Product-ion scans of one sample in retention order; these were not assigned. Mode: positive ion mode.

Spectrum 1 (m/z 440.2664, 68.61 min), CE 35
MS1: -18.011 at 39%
175.976 -- 18.26; 309.958 -- 41.16; 326.315 -- 15.20; 332.319 -- 23.34; 349.165 -- 16.19; 393.361 -- 22.75; 404.970 -- 18.74; 412.377 -- 15.49; 422.133 -- 100.00; 423.123 -- 16.11

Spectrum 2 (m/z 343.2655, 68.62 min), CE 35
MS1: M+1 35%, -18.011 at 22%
229.224 -- 2.23; 247.036 -- 2.10; 289.127 -- 3.21; 307.029 -- 4.00; 325.231 -- 100.00

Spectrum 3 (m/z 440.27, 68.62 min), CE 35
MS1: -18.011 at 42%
351.322 -- 24.16; 376.125 -- 18.73; 387.263 -- 25.22; 393.737 -- 27.44; 399.039 -- 20.73; 403.720 -- 24.56; 409.996 -- 30.42; 421.665 -- 100.00; 422.450 -- 80.27; 423.169 -- 22.85

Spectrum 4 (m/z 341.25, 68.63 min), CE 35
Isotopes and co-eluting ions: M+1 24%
135.014 -- 2.15; 146.940 -- 2.17; 247.293 -- 4.37; 281.185 -- 3.19; 295.250 -- 2.62; 305.256 -- 6.16; 323.293 -- 100.00

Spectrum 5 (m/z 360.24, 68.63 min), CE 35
197.033 -- 29.52; 239.278 -- 16.48; 270.177 -- 34.16; 276.758 -- 17.10; 279.222 -- 16.58; 307.079 -- 46.51; 311.123 -- 41.43; 324.783 -- 100.00; 342.113 -- 92.63; 343.190 -- 38.11

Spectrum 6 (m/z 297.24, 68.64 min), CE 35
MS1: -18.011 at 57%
197.034 -- 7.14; 224.908 -- 3.63; 239.117 -- 4.61; 243.269 -- 11.89; 251.041 -- 3.45; 261.202 -- 29.03; 267.736 -- 6.00; 277.052 -- 5.44; 279.168 -- 100.00; 288.075 -- 4.11

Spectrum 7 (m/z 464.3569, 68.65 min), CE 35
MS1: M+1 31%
428.359 -- 21.28; 446.409 -- 100.00; 447.339 -- 4.55

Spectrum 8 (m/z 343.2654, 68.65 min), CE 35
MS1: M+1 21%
253.030 -- 2.02; 288.843 -- 2.06; 307.249 -- 7.26; 325.255 -- 100.00

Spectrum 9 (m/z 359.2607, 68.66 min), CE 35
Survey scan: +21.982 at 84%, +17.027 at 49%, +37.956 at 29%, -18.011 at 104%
161.167 -- 15.65; 212.978 -- 15.88; 310.068 -- 4.13; 323.212 -- 2.72; 341.333 -- 100.00; 350.731 -- 13.73

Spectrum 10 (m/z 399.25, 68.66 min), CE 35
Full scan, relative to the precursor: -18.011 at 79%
255.220 -- 8.17; 277.258 -- 6.82; 283.065 -- 9.19; 285.110 -- 10.14; 297.228 -- 17.92; 311.321 -- 12.88; 313.157 -- 10.21; 325.136 -- 10.40; 355.122 -- 7.26; 381.209 -- 100.00

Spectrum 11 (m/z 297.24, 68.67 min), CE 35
139.026 -- 2.52; 171.080 -- 3.21; 197.098 -- 2.56; 239.288 -- 6.19; 242.940 -- 6.12; 251.180 -- 4.25; 255.001 -- 3.02; 261.192 -- 14.44; 279.234 -- 100.00; 288.284 -- 7.64

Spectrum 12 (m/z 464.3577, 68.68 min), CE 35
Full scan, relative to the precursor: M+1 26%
326.327 -- 2.90; 428.389 -- 25.27; 446.373 -- 100.00; 447.351 -- 5.70

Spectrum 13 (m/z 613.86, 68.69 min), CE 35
229.188 -- 64.36; 327.226 -- 69.82; 362.360 -- 65.23; 577.856 -- 48.78; 595.142 -- 100.00; 596.312 -- 33.98; 599.889 -- 71.48; 604.713 -- 55.03

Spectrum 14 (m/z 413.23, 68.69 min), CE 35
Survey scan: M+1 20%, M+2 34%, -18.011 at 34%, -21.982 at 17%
142.936 -- 16.21; 255.201 -- 14.04; 269.169 -- 33.08; 276.837 -- 18.08; 298.954 -- 35.11; 325.299 -- 31.88; 369.387 -- 18.05; 377.412 -- 18.51; 381.763 -- 21.44; 395.288 -- 100.00

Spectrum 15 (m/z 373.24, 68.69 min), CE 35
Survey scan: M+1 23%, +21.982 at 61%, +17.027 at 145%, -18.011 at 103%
155.038 -- 5.97; 157.021 -- 7.05; 210.955 -- 5.67; 242.946 -- 5.34; 281.263 -- 7.94; 282.976 -- 10.30; 318.991 -- 6.54; 335.089 -- 7.12; 337.244 -- 11.00; 355.274 -- 100.00

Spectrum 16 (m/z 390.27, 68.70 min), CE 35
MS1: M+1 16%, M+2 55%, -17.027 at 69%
299.080 -- 22.66; 299.923 -- 14.83; 323.261 -- 12.35; 341.186 -- 100.00; 346.069 -- 21.66; 355.205 -- 29.96; 358.368 -- 16.50; 359.298 -- 10.19; 372.280 -- 42.90; 373.232 -- 30.52

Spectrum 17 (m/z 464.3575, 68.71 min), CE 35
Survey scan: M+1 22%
326.314 -- 3.36; 428.449 -- 17.83; 446.403 -- 100.00; 447.297 -- 5.51

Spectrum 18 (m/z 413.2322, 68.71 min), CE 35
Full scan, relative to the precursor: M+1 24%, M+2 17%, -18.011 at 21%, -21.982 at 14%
212.092 -- 12.32; 241.179 -- 24.67; 255.242 -- 17.96; 268.016 -- 23.07; 282.186 -- 14.82; 297.364 -- 13.17; 301.223 -- 11.91; 323.272 -- 27.93; 377.373 -- 12.29; 395.309 -- 100.00

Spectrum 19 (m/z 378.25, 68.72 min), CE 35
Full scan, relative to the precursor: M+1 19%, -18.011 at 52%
195.056 -- 44.14; 224.989 -- 21.91; 277.223 -- 35.18; 288.294 -- 56.20; 307.037 -- 100.00; 309.023 -- 64.06; 332.307 -- 25.44; 342.966 -- 61.72; 360.098 -- 69.78; 361.145 -- 31.15

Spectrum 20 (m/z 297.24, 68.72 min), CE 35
199.010 -- 3.24; 209.130 -- 6.01; 233.233 -- 4.63; 237.219 -- 3.50; 239.001 -- 7.23; 243.241 -- 11.96; 255.301 -- 3.88; 261.174 -- 7.66; 279.184 -- 100.00; 288.007 -- 15.58

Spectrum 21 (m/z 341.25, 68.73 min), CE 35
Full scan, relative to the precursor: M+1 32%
151.127 -- 2.31; 172.986 -- 4.60; 211.110 -- 2.62; 237.892 -- 3.40; 247.021 -- 4.58; 251.287 -- 8.07; 297.334 -- 2.97; 299.270 -- 2.59; 323.388 -- 100.00; 326.740 -- 2.87

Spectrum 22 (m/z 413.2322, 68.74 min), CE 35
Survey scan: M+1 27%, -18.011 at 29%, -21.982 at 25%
241.170 -- 12.44; 255.239 -- 12.59; 283.195 -- 11.92; 299.036 -- 12.45; 325.307 -- 19.93; 327.345 -- 16.36; 339.179 -- 18.65; 341.270 -- 17.58; 377.309 -- 11.79; 395.428 -- 100.00

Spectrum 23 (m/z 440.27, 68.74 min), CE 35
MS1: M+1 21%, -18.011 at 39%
132.890 -- 24.79; 257.145 -- 46.68; 295.201 -- 29.37; 332.161 -- 25.32; 340.145 -- 37.94; 350.098 -- 73.73; 362.317 -- 23.39; 390.677 -- 43.31; 421.446 -- 53.27; 422.150 -- 100.00

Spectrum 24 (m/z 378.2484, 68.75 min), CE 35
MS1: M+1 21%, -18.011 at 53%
193.140 -- 28.10; 201.237 -- 14.95; 241.081 -- 14.67; 329.724 -- 23.96; 332.186 -- 25.98; 338.187 -- 14.15; 342.803 -- 30.42; 360.180 -- 100.00; 361.051 -- 44.80; 368.674 -- 41.55

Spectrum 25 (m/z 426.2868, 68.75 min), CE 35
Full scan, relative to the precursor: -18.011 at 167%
172.948 -- 28.34; 304.101 -- 18.57; 337.691 -- 20.00; 345.306 -- 21.08; 349.784 -- 13.22; 366.254 -- 35.18; 380.325 -- 22.51; 397.962 -- 10.36; 408.088 -- 100.00; 409.259 -- 22.33

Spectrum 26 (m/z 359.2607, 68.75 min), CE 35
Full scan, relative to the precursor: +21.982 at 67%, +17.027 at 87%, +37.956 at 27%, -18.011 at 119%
187.232 -- 4.53; 224.125 -- 7.65; 251.253 -- 7.53; 271.143 -- 5.11; 292.183 -- 9.54; 310.233 -- 8.36; 313.204 -- 12.49; 314.383 -- 4.99; 317.257 -- 7.66; 341.329 -- 100.00

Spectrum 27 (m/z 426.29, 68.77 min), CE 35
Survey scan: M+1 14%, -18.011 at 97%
255.227 -- 13.59; 273.211 -- 25.12; 281.171 -- 25.07; 380.108 -- 44.95; 385.241 -- 17.14; 390.041 -- 27.88; 391.019 -- 31.08; 407.474 -- 21.41; 408.211 -- 100.00; 409.211 -- 34.91

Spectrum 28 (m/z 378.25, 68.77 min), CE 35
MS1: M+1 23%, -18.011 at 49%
144.915 -- 13.28; 165.162 -- 14.18; 169.154 -- 22.13; 291.216 -- 18.05; 321.052 -- 14.43; 343.200 -- 49.56; 347.138 -- 13.00; 360.322 -- 100.00; 361.023 -- 69.38; 368.676 -- 19.96

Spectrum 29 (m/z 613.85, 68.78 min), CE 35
430.475 -- 51.37; 434.681 -- 49.17; 442.451 -- 100.00; 451.279 -- 80.96; 476.452 -- 58.54; 492.308 -- 41.06; 508.978 -- 67.82; 569.165 -- 49.76; 595.155 -- 42.92; 595.762 -- 75.68

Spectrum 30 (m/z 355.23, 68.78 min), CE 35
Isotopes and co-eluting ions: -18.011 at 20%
241.153 -- 2.51; 243.272 -- 2.22; 255.099 -- 3.31; 297.146 -- 2.14; 313.175 -- 2.74; 313.920 -- 12.40; 319.249 -- 3.20; 327.343 -- 2.90; 331.688 -- 2.72; 337.252 -- 100.00

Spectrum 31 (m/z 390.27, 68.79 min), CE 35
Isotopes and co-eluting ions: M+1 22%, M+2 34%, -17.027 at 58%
263.155 -- 7.37; 279.261 -- 7.68; 341.304 -- 100.00; 344.383 -- 13.42; 345.206 -- 6.59; 349.061 -- 8.42; 355.228 -- 38.57; 359.097 -- 24.43; 372.243 -- 25.98; 373.216 -- 33.20

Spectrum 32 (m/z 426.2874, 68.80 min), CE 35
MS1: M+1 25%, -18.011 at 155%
326.726 -- 46.58; 366.720 -- 23.57; 373.208 -- 39.65; 377.776 -- 26.81; 383.353 -- 21.08; 390.862 -- 57.81; 398.207 -- 33.84; 408.174 -- 100.00; 409.397 -- 31.18; 417.201 -- 20.37

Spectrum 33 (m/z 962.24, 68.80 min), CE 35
685.314 -- 100.00

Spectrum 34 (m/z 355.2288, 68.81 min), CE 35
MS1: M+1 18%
156.882 -- 4.19; 163.045 -- 3.34; 207.189 -- 7.24; 210.081 -- 4.18; 234.852 -- 3.92; 261.323 -- 5.73; 301.365 -- 4.81; 313.809 -- 10.94; 319.342 -- 7.89; 337.334 -- 100.00

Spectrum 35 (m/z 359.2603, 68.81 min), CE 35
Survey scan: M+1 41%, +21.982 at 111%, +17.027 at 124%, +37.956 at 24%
241.151 -- 5.64; 251.216 -- 9.25; 305.271 -- 7.87; 310.043 -- 2.39; 313.253 -- 8.73; 336.705 -- 12.06; 339.149 -- 4.42; 341.269 -- 100.00; 342.307 -- 5.96

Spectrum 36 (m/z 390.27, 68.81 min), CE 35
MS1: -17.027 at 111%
177.089 -- 5.24; 179.080 -- 7.53; 212.772 -- 7.91; 280.199 -- 4.84; 287.253 -- 6.65; 290.983 -- 24.58; 330.049 -- 10.04; 341.367 -- 100.00; 355.251 -- 48.36; 358.989 -- 11.74

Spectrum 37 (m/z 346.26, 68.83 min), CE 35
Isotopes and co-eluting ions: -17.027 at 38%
197.187 -- 27.95; 235.170 -- 23.65; 256.028 -- 36.69; 265.230 -- 27.83; 275.277 -- 49.12; 293.335 -- 42.11; 328.146 -- 100.00; 329.146 -- 80.18; 330.183 -- 25.98; 337.198 -- 24.10

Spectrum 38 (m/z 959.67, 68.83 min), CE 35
382.759 -- 49.10; 523.231 -- 25.39; 595.875 -- 48.07; 723.542 -- 56.84; 863.083 -- 27.39; 897.457 -- 100.00

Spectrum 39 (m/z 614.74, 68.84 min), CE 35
253.247 -- 19.17; 408.477 -- 25.73; 443.484 -- 100.00; 451.951 -- 45.14; 511.245 -- 17.83; 561.717 -- 18.64; 576.241 -- 16.63; 596.250 -- 77.20; 597.264 -- 36.60; 601.135 -- 17.75

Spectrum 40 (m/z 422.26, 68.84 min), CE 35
148.960 -- 46.34; 260.244 -- 42.94; 311.334 -- 100.00; 337.377 -- 48.83; 369.302 -- 75.05; 374.194 -- 54.05; 380.942 -- 73.14; 387.232 -- 50.20; 404.061 -- 43.87; 405.353 -- 87.06

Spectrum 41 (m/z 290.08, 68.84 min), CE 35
98.868 -- 2.19; 191.080 -- 14.51; 200.141 -- 100.00; 219.941 -- 4.51; 272.041 -- 5.75; 281.211 -- 5.78; 281.853 -- 2.88

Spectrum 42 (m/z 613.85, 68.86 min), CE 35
211.950 -- 19.68; 425.387 -- 53.17; 467.828 -- 57.42; 475.709 -- 24.72; 577.314 -- 56.98; 585.953 -- 100.00; 595.316 -- 23.54

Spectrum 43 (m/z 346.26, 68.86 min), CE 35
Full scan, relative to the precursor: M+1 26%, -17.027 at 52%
223.153 -- 17.88; 241.164 -- 18.43; 253.151 -- 34.57; 255.154 -- 28.37; 275.336 -- 51.27; 282.923 -- 17.87; 310.107 -- 25.76; 311.047 -- 32.40; 328.278 -- 100.00; 329.125 -- 43.73

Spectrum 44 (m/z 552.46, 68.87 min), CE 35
407.479 -- 41.11; 464.562 -- 45.02; 472.253 -- 43.60; 493.447 -- 52.69; 508.537 -- 100.00; 526.764 -- 66.65; 533.814 -- 46.83; 534.472 -- 38.13; 535.417 -- 73.88; 543.841 -- 39.60

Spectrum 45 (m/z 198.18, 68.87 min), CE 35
68.978 -- 29.03; 83.010 -- 68.36; 95.020 -- 27.69; 96.908 -- 54.30; 99.984 -- 27.17; 106.950 -- 58.54; 120.967 -- 34.99; 124.000 -- 33.01; 163.007 -- 25.05; 179.998 -- 100.00

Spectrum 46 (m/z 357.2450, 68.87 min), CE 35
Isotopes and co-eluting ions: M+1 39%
245.237 -- 11.91; 263.228 -- 5.83; 266.759 -- 3.03; 283.184 -- 5.29; 297.168 -- 2.50; 321.198 -- 13.23; 329.169 -- 2.61; 333.396 -- 2.71; 339.228 -- 100.00; 340.255 -- 3.62

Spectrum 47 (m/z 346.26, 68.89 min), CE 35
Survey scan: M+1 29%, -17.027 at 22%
217.257 -- 18.35; 255.754 -- 18.38; 262.121 -- 18.81; 277.255 -- 21.18; 293.210 -- 27.73; 310.153 -- 22.90; 311.041 -- 33.15; 328.179 -- 100.00; 329.232 -- 74.46; 337.812 -- 17.65

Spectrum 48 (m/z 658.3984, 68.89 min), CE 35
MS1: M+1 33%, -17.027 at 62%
329.312 -- 71.58; 568.471 -- 47.85; 591.617 -- 29.52; 623.294 -- 74.02; 640.228 -- 100.00

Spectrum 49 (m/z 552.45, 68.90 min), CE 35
327.064 -- 22.29; 369.292 -- 40.23; 370.117 -- 22.85; 380.432 -- 19.15; 423.409 -- 21.30; 461.690 -- 30.22; 507.161 -- 62.70; 525.121 -- 24.80; 534.084 -- 100.00; 543.545 -- 24.49

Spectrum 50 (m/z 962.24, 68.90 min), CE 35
677.372 -- 17.86; 804.737 -- 85.45; 853.480 -- 26.95; 880.925 -- 100.00; 894.445 -- 44.92; 945.256 -- 71.00

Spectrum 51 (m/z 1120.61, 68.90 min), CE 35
338.891 -- 61.87; 997.300 -- 100.00; 1084.495 -- 58.40

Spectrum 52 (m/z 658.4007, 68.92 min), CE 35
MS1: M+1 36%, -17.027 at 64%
329.321 -- 100.00; 471.309 -- 23.95; 478.102 -- 9.14; 539.082 -- 15.21; 569.500 -- 28.74; 577.318 -- 20.42; 623.365 -- 79.74; 628.049 -- 10.09; 640.707 -- 38.82; 641.462 -- 10.68

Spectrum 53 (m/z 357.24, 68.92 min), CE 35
147.014 -- 2.55; 154.836 -- 2.18; 209.212 -- 4.18; 251.031 -- 3.62; 255.091 -- 7.33; 266.030 -- 2.24; 311.288 -- 2.46; 321.336 -- 5.10; 325.923 -- 6.34; 339.336 -- 100.00

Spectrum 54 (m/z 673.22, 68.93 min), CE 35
440.157 -- 31.81; 493.056 -- 63.28; 521.373 -- 33.20; 582.845 -- 42.92; 586.157 -- 23.12; 625.929 -- 23.54; 637.469 -- 24.48; 654.035 -- 90.09; 655.371 -- 100.00; 664.183 -- 34.47

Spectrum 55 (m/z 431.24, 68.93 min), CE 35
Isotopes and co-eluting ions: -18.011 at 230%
227.016 -- 37.70; 272.721 -- 26.42; 277.162 -- 33.59; 340.023 -- 36.18; 340.786 -- 85.99; 349.714 -- 51.86; 385.130 -- 47.27; 390.170 -- 29.37; 397.379 -- 43.55; 413.218 -- 100.00

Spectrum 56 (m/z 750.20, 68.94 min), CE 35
251.239 -- 10.06; 268.163 -- 17.47; 407.976 -- 10.98; 506.321 -- 21.28; 559.470 -- 17.54; 604.596 -- 47.19; 704.170 -- 20.19; 731.662 -- 32.01; 732.339 -- 100.00

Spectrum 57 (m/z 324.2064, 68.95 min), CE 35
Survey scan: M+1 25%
212.080 -- 3.41; 268.235 -- 100.00

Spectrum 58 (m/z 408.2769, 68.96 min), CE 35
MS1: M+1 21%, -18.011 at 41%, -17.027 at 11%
198.075 -- 15.86; 310.177 -- 11.43; 318.339 -- 29.35; 319.147 -- 42.48; 340.803 -- 19.15; 364.031 -- 18.36; 373.224 -- 12.84; 374.285 -- 12.74; 390.301 -- 100.00; 391.145 -- 85.11

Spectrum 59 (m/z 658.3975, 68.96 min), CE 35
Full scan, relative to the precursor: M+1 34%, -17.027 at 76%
268.225 -- 16.35; 329.227 -- 43.70; 427.703 -- 6.56; 460.947 -- 21.68; 640.326 -- 100.00

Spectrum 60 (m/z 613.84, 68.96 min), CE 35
205.066 -- 100.00; 383.064 -- 16.56; 396.067 -- 34.20; 409.414 -- 41.87; 433.279 -- 26.95; 477.100 -- 17.69; 489.390 -- 20.24; 559.291 -- 27.76; 592.410 -- 71.39; 596.490 -- 39.48

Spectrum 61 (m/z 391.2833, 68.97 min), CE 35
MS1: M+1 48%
149.108 -- 19.52; 166.979 -- 58.94; 168.182 -- 35.01; 252.168 -- 34.13; 262.034 -- 38.45; 302.137 -- 19.74; 313.355 -- 25.00; 356.442 -- 100.00; 374.286 -- 74.07; 375.155 -- 33.11

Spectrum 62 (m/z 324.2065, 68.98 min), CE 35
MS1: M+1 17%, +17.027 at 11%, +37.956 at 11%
212.136 -- 3.12; 268.131 -- 100.00

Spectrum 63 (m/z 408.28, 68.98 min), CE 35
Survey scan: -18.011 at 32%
301.296 -- 14.82; 317.292 -- 13.37; 318.128 -- 15.00; 337.417 -- 19.07; 341.218 -- 14.67; 373.080 -- 21.74; 376.826 -- 26.61; 390.348 -- 100.00; 391.383 -- 34.18; 399.346 -- 27.44

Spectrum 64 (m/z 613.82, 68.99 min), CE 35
365.255 -- 28.98; 479.329 -- 23.10; 525.000 -- 30.74; 525.840 -- 100.00; 550.239 -- 85.25; 588.664 -- 31.40

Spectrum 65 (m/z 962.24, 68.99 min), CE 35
332.037 -- 80.47; 524.439 -- 32.13; 564.745 -- 100.00; 599.959 -- 84.52; 653.190 -- 50.15; 707.564 -- 30.08

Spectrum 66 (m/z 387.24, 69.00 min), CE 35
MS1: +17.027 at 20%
185.934 -- 2.26; 225.208 -- 2.96; 255.196 -- 2.92; 275.253 -- 2.29; 295.220 -- 5.80; 296.205 -- 4.30; 350.327 -- 2.29; 351.281 -- 7.96; 369.243 -- 100.00

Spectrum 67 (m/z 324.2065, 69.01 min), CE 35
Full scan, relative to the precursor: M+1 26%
212.157 -- 3.90; 268.154 -- 100.00; 306.347 -- 2.06

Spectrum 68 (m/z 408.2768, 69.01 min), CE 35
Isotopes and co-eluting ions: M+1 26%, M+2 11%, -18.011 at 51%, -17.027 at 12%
245.109 -- 16.66; 337.324 -- 36.30; 348.233 -- 14.45; 359.420 -- 13.54; 362.084 -- 19.75; 363.166 -- 26.42; 372.709 -- 24.23; 380.463 -- 17.53; 390.156 -- 100.00; 391.219 -- 53.61

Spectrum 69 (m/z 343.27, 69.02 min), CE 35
243.081 -- 2.30; 325.265 -- 100.00

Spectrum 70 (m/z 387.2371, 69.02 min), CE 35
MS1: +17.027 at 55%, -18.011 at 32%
297.228 -- 3.49; 299.288 -- 4.10; 303.215 -- 3.37; 327.375 -- 3.74; 343.366 -- 3.70; 351.186 -- 14.10; 353.421 -- 3.27; 356.339 -- 7.86; 369.095 -- 100.00; 370.076 -- 4.59

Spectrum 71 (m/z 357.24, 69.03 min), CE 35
187.026 -- 3.89; 237.295 -- 2.47; 255.243 -- 2.19; 303.062 -- 2.95; 311.193 -- 2.51; 316.077 -- 5.32; 321.322 -- 7.86; 326.242 -- 5.68; 339.259 -- 100.00; 340.358 -- 4.32

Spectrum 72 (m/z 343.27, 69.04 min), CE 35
253.115 -- 3.39; 288.971 -- 2.64; 307.280 -- 2.75; 313.262 -- 2.52; 319.678 -- 3.54; 325.218 -- 100.00

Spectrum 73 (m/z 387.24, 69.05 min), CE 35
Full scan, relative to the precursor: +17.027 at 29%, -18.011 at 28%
203.237 -- 4.09; 281.115 -- 4.39; 295.132 -- 4.54; 297.074 -- 13.98; 297.815 -- 5.66; 303.236 -- 5.66; 328.286 -- 4.65; 338.414 -- 5.29; 351.186 -- 17.86; 369.264 -- 100.00

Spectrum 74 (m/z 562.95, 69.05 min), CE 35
325.188 -- 29.57; 373.964 -- 32.20; 443.177 -- 27.37; 450.167 -- 33.15; 489.292 -- 61.08; 526.231 -- 97.41; 531.746 -- 63.09; 536.127 -- 100.00; 544.272 -- 29.44; 545.437 -- 43.48

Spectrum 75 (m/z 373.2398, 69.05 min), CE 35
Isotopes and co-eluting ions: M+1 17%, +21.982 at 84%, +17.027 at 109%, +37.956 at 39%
265.259 -- 8.53; 281.305 -- 11.15; 282.839 -- 36.69; 311.144 -- 8.05; 313.098 -- 8.48; 327.210 -- 9.17; 337.272 -- 22.14; 354.708 -- 19.89; 355.399 -- 100.00; 363.908 -- 14.05

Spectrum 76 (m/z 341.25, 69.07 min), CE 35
121.065 -- 3.50; 149.021 -- 3.59; 187.136 -- 2.29; 211.153 -- 2.45; 281.282 -- 3.37; 285.245 -- 2.32; 305.279 -- 4.14; 312.683 -- 2.54; 323.362 -- 100.00; 332.065 -- 2.30

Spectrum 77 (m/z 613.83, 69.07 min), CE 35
404.203 -- 38.48; 415.048 -- 27.49; 422.746 -- 69.04; 452.339 -- 48.10; 525.540 -- 27.56; 554.497 -- 25.78; 569.363 -- 100.00; 576.872 -- 40.53; 583.337 -- 42.55; 596.276 -- 83.98

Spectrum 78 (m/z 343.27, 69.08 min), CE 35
252.897 -- 4.99; 307.294 -- 5.02; 325.259 -- 100.00; 326.312 -- 2.97

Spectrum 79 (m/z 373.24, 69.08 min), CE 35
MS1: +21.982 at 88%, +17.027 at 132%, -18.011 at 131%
199.965 -- 7.69; 279.307 -- 14.01; 283.263 -- 35.94; 323.279 -- 9.27; 327.159 -- 8.22; 337.323 -- 16.42; 342.229 -- 10.49; 347.222 -- 8.84; 355.239 -- 100.00; 356.043 -- 10.94

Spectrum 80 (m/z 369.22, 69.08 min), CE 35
253.107 -- 8.44; 267.156 -- 8.44; 278.838 -- 12.40; 281.210 -- 11.68; 285.015 -- 9.09; 295.222 -- 9.55; 313.244 -- 8.46; 327.163 -- 15.39; 333.150 -- 17.63; 351.262 -- 100.00

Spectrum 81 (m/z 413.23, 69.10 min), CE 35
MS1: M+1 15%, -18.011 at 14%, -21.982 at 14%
256.850 -- 23.34; 269.106 -- 15.27; 303.240 -- 20.67; 309.383 -- 16.09; 323.047 -- 29.37; 325.303 -- 15.01; 339.178 -- 38.18; 355.244 -- 13.78; 377.352 -- 23.69; 395.335 -- 100.00

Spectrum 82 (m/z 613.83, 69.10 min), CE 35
211.176 -- 24.66; 227.202 -- 21.07; 430.880 -- 39.65; 444.233 -- 31.54; 452.073 -- 22.51; 507.081 -- 23.90; 553.473 -- 31.01; 580.897 -- 49.95; 595.338 -- 100.00; 596.506 -- 30.88

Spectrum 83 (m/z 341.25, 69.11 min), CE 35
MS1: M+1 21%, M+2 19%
167.032 -- 4.05; 174.960 -- 8.59; 181.183 -- 4.10; 189.171 -- 11.16; 192.190 -- 5.21; 199.000 -- 3.81; 253.201 -- 3.90; 267.076 -- 12.12; 305.280 -- 14.34; 323.284 -- 100.00

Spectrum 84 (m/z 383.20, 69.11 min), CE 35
207.202 -- 8.61; 211.244 -- 5.16; 239.038 -- 9.96; 293.283 -- 9.23; 311.160 -- 5.44; 329.294 -- 5.60; 337.095 -- 59.28; 347.229 -- 10.39; 355.244 -- 9.30; 365.327 -- 100.00

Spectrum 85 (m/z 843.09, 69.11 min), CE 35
503.597 -- 25.78; 662.553 -- 39.60; 663.180 -- 25.29; 705.828 -- 59.38; 732.839 -- 26.44; 803.206 -- 36.40; 806.547 -- 32.30; 824.161 -- 64.06; 825.523 -- 15.28; 834.102 -- 100.00

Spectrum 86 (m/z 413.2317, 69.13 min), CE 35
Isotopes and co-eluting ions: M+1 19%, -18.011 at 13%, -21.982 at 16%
241.158 -- 11.98; 255.088 -- 17.77; 269.296 -- 15.03; 283.190 -- 14.07; 311.266 -- 18.20; 325.334 -- 19.71; 327.239 -- 12.92; 341.225 -- 11.98; 377.160 -- 16.78; 395.254 -- 100.00

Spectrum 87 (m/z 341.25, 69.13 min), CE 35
121.063 -- 2.63; 149.028 -- 3.22; 274.289 -- 2.31; 295.306 -- 2.80; 305.084 -- 3.41; 323.248 -- 100.00

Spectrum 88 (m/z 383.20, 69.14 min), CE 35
263.122 -- 12.32; 281.218 -- 7.57; 293.332 -- 5.65; 336.677 -- 4.70; 337.300 -- 32.62; 339.039 -- 5.24; 347.172 -- 12.66; 355.048 -- 13.44; 365.077 -- 100.00; 374.258 -- 14.23

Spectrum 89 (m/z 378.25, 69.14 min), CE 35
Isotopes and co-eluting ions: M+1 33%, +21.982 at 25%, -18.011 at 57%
113.075 -- 44.73; 221.249 -- 16.97; 237.167 -- 18.95; 275.241 -- 21.06; 279.344 -- 27.93; 288.062 -- 42.63; 288.773 -- 28.49; 329.196 -- 29.25; 360.253 -- 97.71; 361.251 -- 100.00

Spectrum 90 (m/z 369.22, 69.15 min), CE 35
153.026 -- 13.48; 165.127 -- 18.69; 193.032 -- 25.73; 227.122 -- 12.94; 255.042 -- 12.84; 264.995 -- 43.33; 267.001 -- 9.99; 285.204 -- 18.85; 305.126 -- 19.73; 351.317 -- 100.00

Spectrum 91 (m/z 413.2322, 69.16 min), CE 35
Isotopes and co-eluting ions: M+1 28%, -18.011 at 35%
243.291 -- 10.88; 254.044 -- 9.93; 271.114 -- 16.20; 285.852 -- 9.64; 299.187 -- 14.93; 310.226 -- 12.88; 311.119 -- 19.49; 325.260 -- 19.51; 326.966 -- 13.94; 395.340 -- 100.00

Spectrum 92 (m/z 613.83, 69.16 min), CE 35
265.069 -- 11.47; 403.907 -- 14.11; 421.406 -- 32.74; 489.930 -- 13.06; 490.927 -- 9.44; 496.574 -- 36.69; 523.407 -- 19.54; 532.720 -- 24.67; 551.083 -- 17.31; 595.832 -- 100.00

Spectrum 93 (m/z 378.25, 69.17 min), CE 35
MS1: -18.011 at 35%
127.143 -- 25.85; 168.794 -- 24.44; 287.940 -- 23.58; 291.046 -- 23.36; 329.001 -- 21.92; 334.402 -- 19.03; 343.017 -- 46.44; 347.017 -- 18.43; 360.351 -- 100.00; 361.117 -- 93.46

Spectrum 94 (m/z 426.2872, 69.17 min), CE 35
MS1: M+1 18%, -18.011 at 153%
158.832 -- 25.78; 253.055 -- 18.44; 351.201 -- 15.67; 367.400 -- 16.00; 380.123 -- 31.18; 383.044 -- 19.41; 391.022 -- 18.05; 403.061 -- 27.12; 408.244 -- 100.00; 409.261 -- 22.77

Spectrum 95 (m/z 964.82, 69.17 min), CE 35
794.147 -- 12.74; 866.209 -- 43.14; 874.664 -- 44.65; 892.163 -- 100.00; 920.568 -- 16.61

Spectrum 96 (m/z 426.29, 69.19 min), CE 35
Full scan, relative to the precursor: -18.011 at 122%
194.142 -- 13.22; 219.197 -- 14.00; 278.907 -- 12.55; 290.872 -- 12.55; 339.301 -- 13.65; 366.441 -- 20.89; 380.192 -- 12.02; 390.450 -- 34.86; 408.189 -- 100.00; 409.772 -- 11.74

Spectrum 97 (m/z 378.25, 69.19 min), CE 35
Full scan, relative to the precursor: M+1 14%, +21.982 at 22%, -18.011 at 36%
112.941 -- 27.51; 142.908 -- 21.28; 233.951 -- 14.86; 265.065 -- 56.74; 278.100 -- 18.95; 328.962 -- 12.70; 332.756 -- 28.88; 360.840 -- 83.40; 369.260 -- 100.00

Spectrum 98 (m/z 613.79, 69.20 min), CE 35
209.957 -- 24.79; 340.199 -- 40.38; 371.354 -- 11.88; 463.069 -- 12.30; 481.235 -- 6.20; 484.543 -- 13.48; 595.783 -- 100.00

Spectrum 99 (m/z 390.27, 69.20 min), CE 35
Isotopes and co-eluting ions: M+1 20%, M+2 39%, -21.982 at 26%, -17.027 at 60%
156.872 -- 14.03; 209.856 -- 11.77; 285.240 -- 34.86; 290.770 -- 20.18; 331.169 -- 17.59; 341.338 -- 100.00; 354.851 -- 74.85; 359.162 -- 29.37; 360.356 -- 12.95; 373.206 -- 40.11

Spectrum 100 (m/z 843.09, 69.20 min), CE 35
254.283 -- 100.00; 509.213 -- 53.66; 558.432 -- 27.93; 679.355 -- 68.41; 755.507 -- 64.60; 826.909 -- 32.86

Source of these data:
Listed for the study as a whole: food metagenome, blank sample
Instrument: LTQ-FT (Thermo Fisher Scientific)
Sample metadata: food: Honey; organism: food metagenome
Title: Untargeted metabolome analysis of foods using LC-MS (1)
